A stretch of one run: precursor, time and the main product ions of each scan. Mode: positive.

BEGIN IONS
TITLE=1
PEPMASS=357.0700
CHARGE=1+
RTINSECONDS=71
134.9862 10
206.9926 8
267.0023 25
268.0011 25
268.9600 100
269.7330 4
270.8792 3
285.1032 3
286.2089 3
287.0050 13
321.2539 2
338.3030 3
339.2633 15
340.1134 4
341.1057 8
END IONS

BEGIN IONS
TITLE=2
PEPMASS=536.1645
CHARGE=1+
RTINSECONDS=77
91.0573 4
149.0446 53
167.0551 19
221.0840 11
223.0629 6
225.0424 6
239.0941 6
281.0506 61
283.0302 3
299.0611 100
326.9651 4
341.0167 7
344.9757 35
359.0281 11
415.0352 12
520.9171 7
END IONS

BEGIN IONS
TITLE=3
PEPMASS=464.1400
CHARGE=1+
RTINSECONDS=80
123.0548 51
153.0590 26
155.9490 31
201.8400 29
210.8088 30
242.9131 34
293.2202 33
301.6785 29
310.1352 32
404.9391 100
406.7979 30
446.0015 63
END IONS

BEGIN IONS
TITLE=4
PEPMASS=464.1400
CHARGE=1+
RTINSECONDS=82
198.1136 4
395.9136 2
404.1810 6
407.1978 3
420.1502 6
421.2386 2
428.9186 7
430.1285 4
431.1042 3
432.6998 3
434.1901 3
436.1639 4
442.2693 2
446.1747 53
447.1159 100
448.0290 3
453.4064 3
454.9722 15
456.1359 5
457.0677 2
END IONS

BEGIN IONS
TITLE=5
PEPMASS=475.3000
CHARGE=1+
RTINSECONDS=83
363.1837 12
415.1933 5
416.1971 27
419.2187 100
431.3653 2
457.2660 10
458.2762 4
END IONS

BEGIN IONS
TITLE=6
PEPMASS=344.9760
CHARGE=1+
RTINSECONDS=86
226.2417 5
233.0877 8
241.1912 3
265.1473 2
283.0377 3
289.3379 2
299.1985 3
301.0194 5
309.2039 4
313.2422 3
314.9780 4
326.2213 16
327.1375 100
328.1304 8
328.9077 17
END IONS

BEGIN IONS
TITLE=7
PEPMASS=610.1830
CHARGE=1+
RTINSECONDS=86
91.0574 4
149.0446 14
167.0550 4
221.0839 24
239.0945 11
268.9782 3
281.0503 12
285.0089 36
299.0612 23
344.9770 5
355.0692 100
400.9835 7
415.0346 8
418.9949 7
END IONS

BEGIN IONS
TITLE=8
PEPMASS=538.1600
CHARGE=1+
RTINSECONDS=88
149.0446 87
150.0427 7
151.0412 23
167.0552 24
169.0513 8
221.0848 12
223.0768 10
225.0432 12
281.0502 55
282.0506 23
283.0481 47
299.0611 84
300.0616 40
301.0583 100
344.9763 21
345.9777 18
346.9738 41
361.0268 18
417.0341 21
460.9496 25
521.9178 38
522.9149 28
END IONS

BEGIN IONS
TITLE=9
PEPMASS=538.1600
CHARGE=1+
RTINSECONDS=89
281.0346 8
281.9899 5
283.0082 9
505.0811 37
519.5651 5
520.2827 13
521.1304 100
521.9944 2
529.0735 2
END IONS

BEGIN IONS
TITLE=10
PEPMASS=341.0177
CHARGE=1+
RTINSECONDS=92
154.1422 3
171.1309 6
197.1941 4
229.1258 3
241.1219 3
243.1401 4
281.2391 6
284.1284 5
285.1758 12
295.1871 5
296.2402 3
297.1885 4
298.2506 3
299.2027 4
305.2260 6
312.3611 6
313.2453 10
322.1780 15
323.1916 100
324.1635 7
325.0136 13
325.9738 32
END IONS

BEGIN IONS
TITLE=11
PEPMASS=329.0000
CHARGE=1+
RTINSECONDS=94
175.0005 14
177.0211 6
185.1775 2
187.0737 2
201.1679 3
215.1120 5
227.1885 2
229.2304 5
233.2148 3
241.2096 2
250.9429 58
252.9307 100
253.9642 5
255.3231 3
269.1450 5
273.2185 3
293.2705 2
294.1436 3
310.2115 6
311.1934 63
312.2348 4
END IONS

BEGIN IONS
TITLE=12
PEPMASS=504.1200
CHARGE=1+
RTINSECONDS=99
221.0833 9
281.0462 20
282.1053 26
299.9295 11
342.0656 10
363.3227 29
373.3611 21
411.1628 12
415.1873 19
416.1347 32
431.3187 9
455.9506 9
460.2083 13
469.3142 40
482.8402 12
485.3151 24
486.3220 100
487.2708 61
492.4039 22
493.3776 16
495.1215 20
495.9557 22
END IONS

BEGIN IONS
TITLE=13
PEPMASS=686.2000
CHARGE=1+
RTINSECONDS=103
297.1357 4
341.0847 8
341.9765 6
343.0503 11
355.0856 11
356.1603 8
357.0678 18
429.0888 43
430.1007 35
431.1605 100
588.4965 11
641.6274 5
642.2869 5
651.3350 7
656.7258 5
659.7112 5
664.3455 5
668.1859 23
669.1993 18
670.0208 5
674.6537 41
677.0005 8
END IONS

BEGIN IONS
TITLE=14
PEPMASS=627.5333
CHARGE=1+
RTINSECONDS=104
208.8165 3
269.2144 8
283.1707 4
341.3677 100
342.6812 4
372.1366 4
410.3441 3
442.4012 7
461.2188 5
463.2957 3
525.2874 3
556.1596 3
568.2686 4
581.4247 3
583.0388 3
584.0969 5
609.3237 32
610.2647 25
611.3594 3
615.7004 42
616.4656 8
618.5062 8
END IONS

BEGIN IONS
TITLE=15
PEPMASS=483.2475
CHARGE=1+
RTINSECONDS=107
199.1721 3
227.0930 10
295.1401 3
383.4278 2
397.2325 6
409.2262 3
415.1683 100
422.4527 3
437.2504 3
439.1625 3
447.1319 8
448.2740 4
463.1242 2
464.4823 5
465.1413 61
466.2400 23
467.1036 2
468.7966 3
474.1531 12
474.9052 4
476.7807 5
END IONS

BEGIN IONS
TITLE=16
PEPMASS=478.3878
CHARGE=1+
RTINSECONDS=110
213.0182 5
249.2671 5
287.1502 6
337.2842 4
415.3366 4
416.1949 8
418.3016 5
419.1718 5
422.1701 6
424.8484 4
434.1756 7
435.3849 10
436.2039 4
442.5157 5
443.2805 6
455.8950 9
458.1311 4
460.1439 78
461.0672 100
461.9968 7
469.0789 14
469.9380 8
END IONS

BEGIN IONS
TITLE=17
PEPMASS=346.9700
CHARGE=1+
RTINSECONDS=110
108.0443 100
109.0465 5
168.1068 2
239.0823 7
254.0454 7
269.9771 5
274.9239 2
329.0510 26
END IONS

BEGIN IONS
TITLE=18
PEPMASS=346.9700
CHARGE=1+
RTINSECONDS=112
87.0177 2
108.0484 15
247.0862 6
250.0221 3
257.0350 3
259.1095 3
265.1266 3
266.8091 3
273.1671 4
275.2154 3
279.1559 3
286.9648 3
289.2883 2
303.0666 3
304.2477 2
319.0396 2
328.3124 13
329.0973 100
330.1295 9
332.8564 2
337.9752 3
END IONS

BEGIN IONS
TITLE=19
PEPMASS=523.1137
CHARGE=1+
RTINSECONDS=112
93.0570 2
104.1072 2
108.0442 100
184.0727 16
412.0445 13
430.0633 2
463.9306 3
487.0971 3
504.0933 3
504.9944 2
505.1013 12
506.0990 2
END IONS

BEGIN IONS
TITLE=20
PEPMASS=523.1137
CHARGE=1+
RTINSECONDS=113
183.9970 4
504.4723 14
505.1351 100
506.1413 11
514.6526 2
END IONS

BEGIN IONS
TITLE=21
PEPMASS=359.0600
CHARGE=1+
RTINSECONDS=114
91.0530 3
91.0575 17
93.0541 8
108.0441 15
109.9831 2
136.0390 22
158.8206 2
222.0143 2
224.0699 9
238.0495 87
245.9388 3
270.9764 3
270.9942 2
272.9718 8
284.2235 2
286.0073 6
287.0063 55
288.0066 26
289.0035 79
339.7523 2
343.0292 5
359.0651 100
END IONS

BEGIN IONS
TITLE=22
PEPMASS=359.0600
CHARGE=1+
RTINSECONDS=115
135.0680 10
135.9049 5
209.1499 9
224.1252 30
228.1989 5
238.0640 55
251.1713 9
269.0094 26
270.0078 17
270.9616 43
285.0774 6
289.0936 7
299.2251 9
313.1445 10
315.2653 12
316.0965 8
323.3306 12
327.0786 10
331.2665 9
341.2401 100
342.1798 15
343.0916 15
END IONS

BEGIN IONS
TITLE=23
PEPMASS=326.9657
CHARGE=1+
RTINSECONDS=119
95.0856 3
96.9952 2
98.9841 100
109.1012 3
120.0470 4
152.0630 2
153.0696 10
174.9917 10
229.0991 4
233.0359 19
251.0463 9
268.9775 4
285.0090 9
308.0600 7
309.0666 3
311.9422 2
END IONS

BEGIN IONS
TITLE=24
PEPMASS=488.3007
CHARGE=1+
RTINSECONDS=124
225.9874 3
355.6806 4
397.1688 3
401.0033 7
407.4692 3
411.1847 3
414.3931 4
415.2006 100
429.2390 5
431.1466 3
439.0215 3
444.1875 11
445.3101 9
446.1011 3
453.2289 4
456.9399 3
467.5608 3
470.2538 37
471.2759 25
479.0745 9
480.0827 7
482.8867 3
END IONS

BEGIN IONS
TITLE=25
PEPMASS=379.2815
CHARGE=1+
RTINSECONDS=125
193.1203 6
235.1283 5
265.1815 5
291.0240 5
319.3091 6
323.2125 15
333.1877 6
335.1992 18
336.0377 5
337.2251 11
343.2987 8
344.1494 8
345.2045 5
348.7061 6
356.8516 6
361.1731 100
362.0576 63
363.1021 23
365.6843 7
369.9725 13
370.7095 16
372.1949 5
END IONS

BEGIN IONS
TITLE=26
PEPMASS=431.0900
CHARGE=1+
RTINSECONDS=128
98.9841 83
149.0447 8
151.0414 3
167.0554 3
208.9528 20
210.9500 11
311.2938 4
320.9182 2
326.9841 2
343.0149 12
359.0274 5
360.0280 6
361.0252 26
395.0645 5
413.0759 100
END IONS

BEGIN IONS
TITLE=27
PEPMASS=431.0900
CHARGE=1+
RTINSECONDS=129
208.9124 7
210.8880 3
318.8794 43
320.8788 80
321.9218 2
340.9596 9
341.9529 7
342.9750 54
361.0828 2
413.0567 100
414.0465 8
END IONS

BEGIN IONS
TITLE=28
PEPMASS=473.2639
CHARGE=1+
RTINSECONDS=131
300.2892 7
341.6927 8
361.2968 10
375.2443 15
397.3674 13
398.2670 8
413.1197 45
415.2656 11
416.2414 33
417.3132 25
429.2900 22
431.0751 33
431.9858 8
437.4160 8
446.0350 10
450.5018 9
452.1039 11
455.3842 100
456.2271 49
459.2254 9
463.5328 16
464.5588 30
END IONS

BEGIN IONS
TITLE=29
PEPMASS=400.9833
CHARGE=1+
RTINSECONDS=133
199.0749 9
201.0993 19
213.1335 8
227.0799 7
255.1313 7
283.2710 16
299.1517 30
300.1611 66
301.2606 23
311.2230 8
329.1466 17
341.0291 11
355.3452 6
357.2979 12
359.1130 6
365.3659 13
369.0546 10
373.2334 7
382.2622 18
383.1586 100
384.0969 20
385.9549 38
END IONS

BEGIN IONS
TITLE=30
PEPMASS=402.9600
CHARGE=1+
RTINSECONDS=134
265.2129 6
270.0805 8
271.3116 7
283.2322 37
284.2621 13
302.1411 6
310.1546 7
325.0748 5
335.1873 6
340.9952 5
343.2278 13
347.0661 9
357.2159 11
359.2402 12
367.3172 11
375.3546 5
384.1548 23
385.1628 100
386.0974 27
386.9561 27
388.0458 57
394.4252 6
END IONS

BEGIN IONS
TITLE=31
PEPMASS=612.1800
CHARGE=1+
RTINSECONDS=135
149.0449 17
167.0547 5
221.0838 34
222.0851 6
223.0805 10
239.0939 16
272.8659 4
281.0507 11
283.0476 7
285.0088 29
286.0089 14
287.0068 28
299.0599 12
301.0589 16
344.9776 4
346.9756 8
355.0692 60
356.0689 42
357.0671 100
402.9791 10
417.0357 7
420.9920 10
END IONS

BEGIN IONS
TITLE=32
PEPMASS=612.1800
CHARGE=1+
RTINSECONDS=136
221.0839 5
223.0539 3
281.1427 3
282.0229 3
283.1107 6
355.0359 55
356.0093 34
357.0197 100
371.2581 5
373.1800 7
406.3033 3
567.6716 3
568.6020 3
576.7938 3
579.0163 18
593.7628 6
594.7245 23
595.4423 12
596.2672 3
600.6629 13
602.1065 3
603.3875 3
END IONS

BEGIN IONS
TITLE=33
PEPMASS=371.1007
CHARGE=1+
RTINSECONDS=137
91.0574 15
149.0449 3
266.9989 5
268.9784 8
281.0508 3
285.0093 100
299.0612 4
339.0386 2
355.0697 39
END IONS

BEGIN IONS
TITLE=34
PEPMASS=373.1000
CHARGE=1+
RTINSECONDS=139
91.0574 20
93.0541 3
100.9372 2
131.8520 2
146.9912 2
170.9280 2
199.9638 2
221.8978 2
266.0718 3
270.9760 8
283.6906 3
285.0088 25
286.0095 19
287.0063 100
290.2953 3
301.0605 5
310.2773 2
341.0384 3
349.4311 2
357.0668 54
END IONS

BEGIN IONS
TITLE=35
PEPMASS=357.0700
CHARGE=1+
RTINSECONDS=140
91.0573 18
93.0540 4
108.0442 2
268.9946 6
270.9746 7
285.0091 32
286.0093 23
287.0062 100
341.0357 4
357.0667 91
END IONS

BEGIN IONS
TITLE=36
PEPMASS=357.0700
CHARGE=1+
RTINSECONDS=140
135.0073 8
206.9741 7
265.2413 2
266.9258 25
267.9397 26
268.9410 100
269.8431 3
270.9785 4
284.9675 5
286.0189 3
286.9324 12
327.0103 2
338.2307 2
339.1154 16
340.0974 3
340.9359 10
END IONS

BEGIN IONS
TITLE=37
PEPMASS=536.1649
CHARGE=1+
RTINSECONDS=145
149.0446 43
167.0551 16
221.0837 9
223.0632 9
225.0422 4
239.0945 6
281.0505 59
283.0303 2
299.0611 100
326.9656 3
341.0168 7
344.9757 24
355.0693 2
359.0276 15
415.0355 34
520.9166 7
END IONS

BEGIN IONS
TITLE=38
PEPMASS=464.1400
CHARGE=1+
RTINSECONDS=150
123.0554 88
368.9232 38
404.9360 100
446.0011 60
455.1190 41
END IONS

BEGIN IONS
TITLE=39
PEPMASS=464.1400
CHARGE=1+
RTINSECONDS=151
171.1208 2
390.2236 3
403.1651 3
404.1860 3
420.2000 5
429.2776 3
433.4542 3
441.4834 4
442.4176 5
446.0825 48
447.1011 100
448.1388 2
452.7488 8
455.1691 4
END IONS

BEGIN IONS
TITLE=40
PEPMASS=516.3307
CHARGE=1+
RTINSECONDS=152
373.2968 8
415.3442 6
435.3954 10
456.3834 6
459.2726 14
460.3957 26
463.0914 15
470.2777 5
472.1923 18
473.1883 6
480.7926 12
481.5050 12
488.2289 6
493.8422 6
496.7861 5
498.2491 81
499.2458 100
500.3288 12
504.2937 11
506.7214 13
508.3643 6
509.9363 7
END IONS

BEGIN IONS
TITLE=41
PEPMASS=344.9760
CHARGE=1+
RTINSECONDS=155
233.1450 7
288.3237 5
300.9761 6
309.2553 2
313.2329 7
314.1362 2
315.0660 2
326.1569 13
327.1167 100
328.2340 10
328.9963 16
END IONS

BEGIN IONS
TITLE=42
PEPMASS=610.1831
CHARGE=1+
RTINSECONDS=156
91.0575 5
149.0447 13
167.0552 4
221.0843 23
225.0414 2
239.0950 15
268.9796 3
281.0507 13
285.0093 36
299.0613 21
344.9758 5
355.0696 100
400.9846 10
415.0358 8
418.9947 6
END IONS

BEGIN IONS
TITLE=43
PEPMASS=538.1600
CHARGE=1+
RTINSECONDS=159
149.0447 60
151.0413 16
167.0553 21
221.0843 14
281.0504 45
282.0514 17
283.0475 53
299.0610 80
300.0619 30
301.0585 100
344.9761 12
346.9729 33
361.0252 22
417.0338 59
460.9507 18
491.0855 20
492.0898 17
502.0541 23
509.0977 19
520.0829 16
521.9176 31
522.9155 21
END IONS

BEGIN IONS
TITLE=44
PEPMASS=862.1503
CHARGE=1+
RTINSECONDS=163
431.2944 4
580.5375 3
604.2609 3
613.6401 3
641.6980 3
657.5889 3
677.5797 4
679.3896 4
800.2555 3
809.2706 11
817.2862 4
818.3512 10
827.1744 61
834.4667 4
839.6934 4
841.1314 3
842.4528 9
843.6561 4
844.3233 19
845.1833 100
846.9866 3
853.4127 8
END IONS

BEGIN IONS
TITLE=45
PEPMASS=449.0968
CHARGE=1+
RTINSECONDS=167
414.1861 3
430.2305 3
431.2781 15
432.0437 100
433.0538 20
END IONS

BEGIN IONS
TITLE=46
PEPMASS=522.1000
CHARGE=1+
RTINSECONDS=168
108.0443 9
182.0602 1
183.0685 1
184.0729 4
432.1106 1
462.9303 2
476.1001 1
478.1131 2
480.9394 1
485.0753 1
486.0808 2
503.0906 2
503.9905 1
504.0939 36
505.0981 10
522.1053 100
END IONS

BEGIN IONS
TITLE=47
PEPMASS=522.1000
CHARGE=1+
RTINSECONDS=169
184.1418 12
201.0522 2
449.6507 2
461.3308 2
462.2798 3
463.0430 3
467.3191 2
468.4259 3
469.3951 3
476.1201 2
478.1608 8
479.2510 4
480.1301 3
485.1353 4
486.2280 5
487.3011 5
499.8095 4
503.1942 29
504.1990 77
505.1253 100
505.9143 3
513.0604 15
END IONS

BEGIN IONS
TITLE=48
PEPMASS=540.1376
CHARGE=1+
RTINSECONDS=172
195.1217 3
281.1861 6
283.0294 5
341.3659 3
435.2892 4
461.2972 3
479.2158 4
480.4238 3
495.2191 3
496.2391 8
496.9875 4
504.0588 3
505.0617 3
507.0906 18
514.0514 3
518.2737 7
521.5175 20
522.1338 84
523.1265 100
523.9204 7
530.7374 6
531.7652 5
END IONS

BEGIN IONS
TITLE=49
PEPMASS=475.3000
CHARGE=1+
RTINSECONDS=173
363.2010 9
415.2003 6
416.1935 33
419.2042 100
431.1348 4
432.1473 3
439.3242 3
457.2070 12
458.1534 11
466.0685 4
466.9486 4
469.1793 2
END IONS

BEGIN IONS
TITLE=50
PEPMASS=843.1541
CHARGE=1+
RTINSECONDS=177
192.0289 2
411.0600 71
412.0439 100
416.8928 2
506.1463 2
667.2622 2
676.9365 2
732.9866 2
744.7897 2
808.1175 83
END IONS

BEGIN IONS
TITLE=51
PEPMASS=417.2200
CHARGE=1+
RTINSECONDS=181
118.9955 76
120.0302 53
121.1221 17
127.0654 8
279.1414 9
296.2070 14
297.1996 31
328.9925 8
331.2285 6
352.9312 6
361.2340 7
371.3726 8
373.0986 18
374.1404 9
381.1889 13
382.2101 6
389.2461 9
399.2952 100
400.1837 45
401.0657 69
402.2286 6
408.4624 21
END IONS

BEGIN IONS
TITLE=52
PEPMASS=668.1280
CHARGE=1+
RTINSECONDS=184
383.3109 4
413.3176 4
469.3723 4
483.3827 53
494.9138 3
521.2816 5
544.6743 4
581.2737 6
588.0914 4
594.3794 3
595.1779 3
624.3404 4
627.8711 3
637.3392 3
646.8187 3
649.4141 14
650.2208 100
651.3258 21
656.4852 6
658.7707 4
659.4789 10
661.9456 3
END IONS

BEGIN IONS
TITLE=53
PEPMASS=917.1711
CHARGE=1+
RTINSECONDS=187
412.0440 54
487.1156 7
502.1023 39
806.1014 16
863.1375 7
881.1472 20
899.1588 100
917.1663 3
END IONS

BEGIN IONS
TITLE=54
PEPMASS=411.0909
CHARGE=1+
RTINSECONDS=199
133.0478 6
184.0232 5
202.1484 5
213.1327 6
243.0021 9
261.1336 8
297.2268 6
331.2129 7
350.3591 8
352.9392 6
365.2858 8
367.2284 9
369.2777 31
375.2274 12
376.8707 5
380.2513 6
383.2722 5
392.4604 20
393.2531 100
394.1771 25
396.6925 9
402.0212 6
END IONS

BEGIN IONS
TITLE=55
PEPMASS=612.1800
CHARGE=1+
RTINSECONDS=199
91.0573 27
149.0445 47
167.0554 16
221.0839 48
222.0846 16
223.0800 19
239.0945 29
241.0923 15
281.0510 26
283.0481 16
285.0091 100
286.0101 36
287.0059 73
299.0603 31
300.0587 11
301.0584 32
346.9720 13
355.0692 51
356.0690 24
357.0669 80
402.9841 25
420.9904 18
END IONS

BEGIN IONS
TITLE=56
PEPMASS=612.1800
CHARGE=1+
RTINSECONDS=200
221.0827 3
223.0226 3
267.0442 2
281.1057 3
282.1086 3
283.0657 3
355.0406 51
356.0631 43
357.0342 100
371.1462 4
373.1996 4
504.1762 2
579.1915 8
594.3562 8
595.2900 13
596.1465 3
600.7227 5
603.0761 2
END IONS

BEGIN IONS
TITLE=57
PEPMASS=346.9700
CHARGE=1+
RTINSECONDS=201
108.0442 100
109.0476 7
186.0833 3
239.0829 5
240.0669 3
254.0454 4
264.7207 2
269.9778 6
271.9563 5
274.0206 2
289.9861 2
295.9994 3
311.0417 10
329.0509 40
346.9744 4
END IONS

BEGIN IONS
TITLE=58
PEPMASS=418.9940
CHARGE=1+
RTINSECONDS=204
127.0334 18
149.1333 5
265.2619 6
275.1298 27
287.1787 3
293.0708 10
302.7878 4
358.3637 3
362.0866 4
363.1397 100
363.7635 5
374.0233 7
375.0746 3
383.4297 6
388.4664 4
396.9292 3
400.2802 18
401.1328 62
402.1168 31
403.0744 15
407.8739 3
410.4717 16
END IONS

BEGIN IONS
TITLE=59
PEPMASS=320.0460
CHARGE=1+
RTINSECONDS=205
249.1575 6
258.1570 2
269.0500 2
274.0792 3
284.9646 15
291.9352 3
302.1968 15
302.9824 100
311.0302 5
END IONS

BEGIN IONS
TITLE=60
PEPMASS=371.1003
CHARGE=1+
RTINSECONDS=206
91.0574 15
149.0448 3
266.9980 5
268.9779 8
281.0508 3
285.0092 100
299.0614 6
339.0384 2
355.0695 40
END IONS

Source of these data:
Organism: Homo sapiens
Acquired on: LTQ Orbitrap Velos
Preparation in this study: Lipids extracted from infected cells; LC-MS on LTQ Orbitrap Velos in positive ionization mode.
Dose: MOI 5
Material: cells
Method: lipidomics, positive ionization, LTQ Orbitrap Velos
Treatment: icSARS-CoV delta ORF6 mutant infection
Time: 60 h post-infection
Strain: 2B4
Project: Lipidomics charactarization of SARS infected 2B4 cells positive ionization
